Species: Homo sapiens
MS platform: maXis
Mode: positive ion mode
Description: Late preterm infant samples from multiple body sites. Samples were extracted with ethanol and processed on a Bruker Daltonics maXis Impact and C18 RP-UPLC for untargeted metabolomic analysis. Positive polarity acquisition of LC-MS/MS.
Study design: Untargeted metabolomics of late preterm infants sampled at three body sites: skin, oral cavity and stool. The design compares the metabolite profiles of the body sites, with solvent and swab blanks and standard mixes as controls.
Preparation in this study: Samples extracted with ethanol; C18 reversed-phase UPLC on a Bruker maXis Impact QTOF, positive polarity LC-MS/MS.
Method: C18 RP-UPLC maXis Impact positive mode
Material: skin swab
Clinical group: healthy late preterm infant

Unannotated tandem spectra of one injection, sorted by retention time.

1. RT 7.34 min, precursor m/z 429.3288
429.3282	100
89.0619	2
251.0868	1
406.2716	1
277.1016	1
133.0888	1
321.1269	1
177.1167	1
207.0584	1
233.0781	1
253.1980	1
274.1907	1

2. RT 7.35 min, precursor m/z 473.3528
473.3548	100
133.0883	2
89.0617	1
177.1185	1
471.3443	1
450.2937	1
221.1429	1
117.0938	1
277.1042	1
144.0818	1
207.0596	1
233.0730	1
450.7983	1

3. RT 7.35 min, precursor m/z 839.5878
839.5878	100
133.0897	1
836.6339	1

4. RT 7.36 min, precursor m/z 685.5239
133.0886	100
177.1160	50
89.0618	45
355.2907	22
183.2142	19
85.1038	12
271.2703	12
117.0938	11
265.1704	9
682.4628	9
221.1429	9
636.4232	8
685.5260	7
341.2737	7
450.2949	7
356.2930	6
619.4498	6
683.4291	6

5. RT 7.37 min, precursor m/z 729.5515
133.0890	100
89.0620	50
177.1157	44
183.2169	19
221.1442	10
127.1507	9
85.1038	8
134.0938	8
117.0936	8
315.2979	7
131.0745	6
271.2719	6
87.0437	6
227.2404	5
726.4908	5
547.3439	5
727.4684	4
265.1691	4

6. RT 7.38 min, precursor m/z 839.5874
839.5882	100
133.0878	1

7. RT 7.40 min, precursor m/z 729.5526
133.0889	100
177.1169	53
89.0619	43
183.2152	12
117.0936	12
221.1466	12
127.1515	11
227.2417	7
131.0723	7
99.1185	6
663.4757	6
729.5526	6
175.1012	6
134.0913	6
178.1198	5
680.4472	5
271.2659	5
726.5010	5

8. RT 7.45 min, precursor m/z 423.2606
180.9940	100
152.9985	49
162.9832	34
199.0050	17
134.9875	11
181.9979	5
237.0582	4

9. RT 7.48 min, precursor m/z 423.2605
180.9943	100
152.9984	51
162.9829	34
199.0049	18
134.9878	10
237.0578	4
181.9977	4

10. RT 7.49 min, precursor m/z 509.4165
133.0892	100
89.0618	69
177.1174	42
296.1997	36
85.1041	16
296.7015	13
327.2082	10
507.3211	9
274.1856	9
283.1815	8
71.0873	8
183.2148	6
134.0911	6
90.0670	5
117.0958	5
441.1705	5
195.1288	4
318.2142	4

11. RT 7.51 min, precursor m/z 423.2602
180.9940	100
152.9982	53
162.9828	36
199.0047	18
134.9872	11
181.9977	4
237.0579	4

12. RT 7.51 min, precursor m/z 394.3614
133.0901	100
195.1284	90
89.0616	74
177.1160	22
151.0995	22
377.3301	18
159.1199	13
85.1042	13
196.1287	12
149.0649	11
107.0768	11

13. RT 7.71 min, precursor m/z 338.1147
338.1113	100
197.0194	35

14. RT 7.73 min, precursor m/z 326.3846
326.3848	100
186.2255	18
187.2258	2
184.2074	1

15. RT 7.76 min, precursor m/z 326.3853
326.3852	100
186.2253	19
184.2127	2
187.2300	2

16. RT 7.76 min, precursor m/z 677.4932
677.4922	100
365.1431	28
337.1116	15
366.1466	5
338.1169	2

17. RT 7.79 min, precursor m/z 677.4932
677.4933	100
365.1426	38
337.1110	19
366.1468	6
338.1138	3

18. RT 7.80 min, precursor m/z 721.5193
721.5190	100
719.4643	3
337.1098	2
718.4855	1
365.1432	1
338.1162	1
407.2404	1

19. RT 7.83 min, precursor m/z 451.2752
451.2734	100
395.2081	8
229.1684	6
435.3363	6
233.1634	5
448.3268	5
205.1603	5
215.1504	5
163.1164	4
449.3169	3
133.1038	3
95.0885	3
383.3321	3
425.3439	3
247.1753	3
135.1190	3
175.1152	2
448.2839	2

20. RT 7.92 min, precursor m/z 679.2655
365.1432	100
677.4924	53
337.1100	42
366.1474	20
338.1131	10

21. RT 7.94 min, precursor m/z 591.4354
411.3698	100
589.4384	46
412.3738	32
413.3751	5

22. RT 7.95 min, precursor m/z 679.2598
365.1429	100
337.1112	57
677.4918	46
366.1466	24
338.1142	11
367.1543	5

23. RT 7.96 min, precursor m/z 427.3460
427.3445	100
381.3251	38
382.3268	10
201.1672	5
243.1771	5
425.3609	4
121.1132	4
197.1387	4
273.2219	3
135.1164	3
217.1607	3
353.2880	3
145.1026	3
173.0982	3

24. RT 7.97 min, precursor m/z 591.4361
411.3698	100
412.3730	34
589.4374	25
413.3765	5

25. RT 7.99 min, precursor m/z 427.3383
381.3167	100
382.3231	37
340.2812	27
239.1846	25
425.3460	23
121.1012	23
149.1351	22
171.1215	22
147.1217	19
159.1208	19
185.1356	17
149.0636	17
133.1064	16
273.2195	16
157.1036	15
411.3669	15

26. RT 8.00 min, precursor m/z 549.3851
549.3849	100
546.4160	18
337.1091	9
547.3687	6
547.4161	6
338.1125	2
421.2311	1
233.0777	1

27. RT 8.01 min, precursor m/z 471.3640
411.3299	100
191.1831	46
437.3490	35
469.3449	32
187.1437	32
189.1161	30
383.3407	30
369.3206	30
113.0232	29
412.3298	29
341.2952	28
370.3275	27
147.1195	26
340.2715	25
185.0119	23

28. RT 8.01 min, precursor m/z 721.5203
721.5190	100
337.1122	5
719.4677	4
719.5099	4
365.1385	3
467.3221	2
525.3600	2
496.3385	2

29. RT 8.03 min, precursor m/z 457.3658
455.3594	100
421.3523	63
439.3626	22
422.3555	19
437.3462	12
403.3427	9
193.1629	7
175.1532	6
133.1031	6
121.1056	6
215.1462	6
440.3669	6
203.1445	5
135.1215	5
187.1539	5
149.1316	5
123.1189	4
438.3526	4

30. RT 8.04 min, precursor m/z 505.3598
505.3587	100
502.3895	23
503.3879	8
377.1975	1
503.2915	1
337.1615	1
199.0955	1

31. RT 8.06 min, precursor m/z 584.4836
558.0333	100
133.0899	99
177.1130	70
89.0612	50
582.3683	42
95.0869	42
581.2967	39
483.3747	36
133.0671	33

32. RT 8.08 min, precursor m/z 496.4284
493.3394	100
494.5723	79
441.2141	67
494.3403	64
439.2015	62
365.1984	55
385.1545	37
133.0902	23
89.0600	23
393.1898	20
177.1132	14
283.1765	13

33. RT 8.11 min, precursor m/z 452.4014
449.3093	100
450.3097	76
417.3412	38
437.3538	29
175.1538	21
89.0610	18
239.1490	18
418.3510	16

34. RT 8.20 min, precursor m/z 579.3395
262.9996	100
180.9933	44
235.0041	31
244.9883	23
319.0633	14
216.9931	9
264.0031	8
237.0559	8
449.2005	8
219.0089	7
199.0035	7
152.9978	7
162.9816	6
393.1377	6
375.1276	5
281.0107	5
337.0751	4

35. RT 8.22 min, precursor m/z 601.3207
601.3204	100
315.1022	36
545.2570	17
527.2465	17
259.0395	13
179.0712	12
499.2511	11
471.1828	10
316.1048	6
501.2659	5
546.2605	5
528.2502	4
443.1880	4
177.0311	3
500.2543	3
445.2026	2
260.0427	2
472.1859	2

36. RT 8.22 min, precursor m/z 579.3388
262.9992	100
180.9926	43
235.0042	35
244.9891	20
319.0631	16
199.0040	10
264.0024	9
219.0075	8
216.9931	7
237.0555	7
162.9813	7
449.2018	7
393.1385	7
152.9986	6
291.0697	4

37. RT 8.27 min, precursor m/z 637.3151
581.2512	100
393.0929	41
637.3137	37
525.1877	33
582.2538	31
337.0300	27
526.1927	9
583.2556	7
147.1195	7
469.1275	7
394.0928	5
337.1122	4
239.0515	4

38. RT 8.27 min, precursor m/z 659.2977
659.2991	100
657.4651	36
639.3207	3

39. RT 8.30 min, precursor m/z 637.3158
581.2537	100
393.0921	42
337.0301	36
637.3156	33
525.1902	30
582.2538	27
337.1099	12
526.1959	11
325.2040	9
583.2540	8
147.1198	8
394.0964	6
469.1238	6
634.4730	4

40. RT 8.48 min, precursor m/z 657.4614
657.4647	100
655.4780	5
337.1104	3
338.1104	3
85.1045	2

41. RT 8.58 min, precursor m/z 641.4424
641.4419	100
325.2032	9
638.4301	4
639.4254	4
337.1134	4
639.3861	3
305.1618	2
638.3740	2
638.9360	2
326.1985	2
227.1317	2

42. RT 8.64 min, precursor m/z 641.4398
641.4428	100
337.1090	9
325.2074	7
639.4374	5
639.3892	5
305.1617	4
638.4215	3
157.0874	3

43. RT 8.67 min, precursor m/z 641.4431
641.4448	100
325.2040	19
337.1058	16
639.4647	10
638.4644	5
639.4051	5
117.0922	4
305.1555	4

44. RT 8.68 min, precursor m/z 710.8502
365.1421	100
366.1444	39
117.0920	21
108.0877	21
337.1092	14
367.1419	14
707.4979	13
505.3396	11
707.4072	11
115.0765	10
175.1338	10
137.1088	10
708.4887	9
621.4405	9
708.4095	8
166.1331	8
195.1506	7
224.1756	7

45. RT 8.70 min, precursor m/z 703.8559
365.1415	100
542.4481	37
540.4633	16
366.1420	15
701.4714	15
117.0923	10
99.0809	8
175.1394	8
543.4545	7
87.0452	6
115.0758	6
79.0666	5
100.0854	5
337.1103	5

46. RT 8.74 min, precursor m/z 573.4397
573.4408	100
337.1079	9
365.1403	4
261.1122	4
571.4197	3
149.0647	3

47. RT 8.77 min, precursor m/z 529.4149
529.4130	100
527.3991	3
199.1388	3

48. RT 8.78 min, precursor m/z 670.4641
670.4642	100
667.5217	7
667.4149	6
668.5249	4
365.1406	3
668.4099	3
117.0922	2
621.4218	2
563.3898	2

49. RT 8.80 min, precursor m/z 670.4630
670.4625	100
667.5140	5
667.4145	4
407.2103	4
667.4591	3
668.5217	3
668.4141	2
621.4187	2
365.1386	2
325.2018	1

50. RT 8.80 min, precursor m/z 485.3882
485.3889	100
466.3909	8
483.3494	6
482.5650	4

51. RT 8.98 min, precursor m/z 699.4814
699.4825	100
117.0920	4
175.1318	2
697.4792	2
505.3438	2
87.0462	2
157.1112	1
389.2599	1
447.2928	1
401.2319	1
99.0789	1
459.3288	1
186.1250	1

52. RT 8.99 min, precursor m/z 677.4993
365.1402	100
337.1090	48
366.1425	17
108.0858	7
117.0943	7
338.1114	6
175.1350	6

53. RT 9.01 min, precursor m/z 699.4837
699.4834	100
447.3023	3
697.5034	2
175.1363	2
99.0814	2
117.0913	2
233.1804	1
505.3354	1
696.4609	1
384.3365	1
337.1082	1
622.4283	1
697.4493	1
349.1903	1
563.3818	1
215.1470	1
389.2543	1
108.0855	1

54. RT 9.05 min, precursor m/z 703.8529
384.3308	100
401.3584	44
665.6024	33
385.3307	27
700.4816	21
701.5178	18
365.1392	17
666.6043	17
402.3594	15
700.9878	11
699.9836	11
117.0917	8
355.3034	7
175.1325	5
367.3083	4
386.3417	4

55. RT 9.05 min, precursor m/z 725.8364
725.8361	100
723.6068	76
467.3131	9
438.2891	9
723.5153	8
723.3993	8
409.2687	7
679.4601	7
389.2524	5
186.1289	4
380.2417	4
525.3387	4
621.4236	4
117.0935	4
175.1413	4
438.7901	4
496.3300	4
133.0883	4

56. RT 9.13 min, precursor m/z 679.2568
365.1400	100
337.1093	41
645.6357	22
366.1409	17
381.3922	17
646.6424	8
338.1112	8
677.4562	5

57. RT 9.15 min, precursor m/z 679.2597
365.1402	100
337.1090	42
366.1448	19
645.6359	15
381.3889	11
338.1099	10
677.4578	7
364.3622	5
646.6335	4

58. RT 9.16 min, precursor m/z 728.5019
728.5033	100
725.8359	48
726.1702	37
725.5025	34
726.5035	15
726.8331	5
724.9719	3
447.2956	3
505.3383	3
117.0906	3
725.9740	3
175.1363	2
389.2569	2
725.4233	2

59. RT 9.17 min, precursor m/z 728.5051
728.5034	100
725.8347	37
725.5015	27
726.1738	27
726.5090	12
726.8329	3
389.2524	3
621.4319	3
117.0944	3
724.9728	2
157.1038	2
447.2928	2
505.3405	2
175.1326	2
233.1810	2
679.4614	2

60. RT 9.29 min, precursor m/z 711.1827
709.4186	100
708.4042	36
117.0918	24
175.1354	19
366.1451	18
115.0768	16
108.0861	16
389.2525	16
707.3987	14
653.3499	13
157.1227	13
137.1084	12
447.2979	11
99.0815	11
233.1778	11
679.4699	10
563.3837	10
365.1391	10
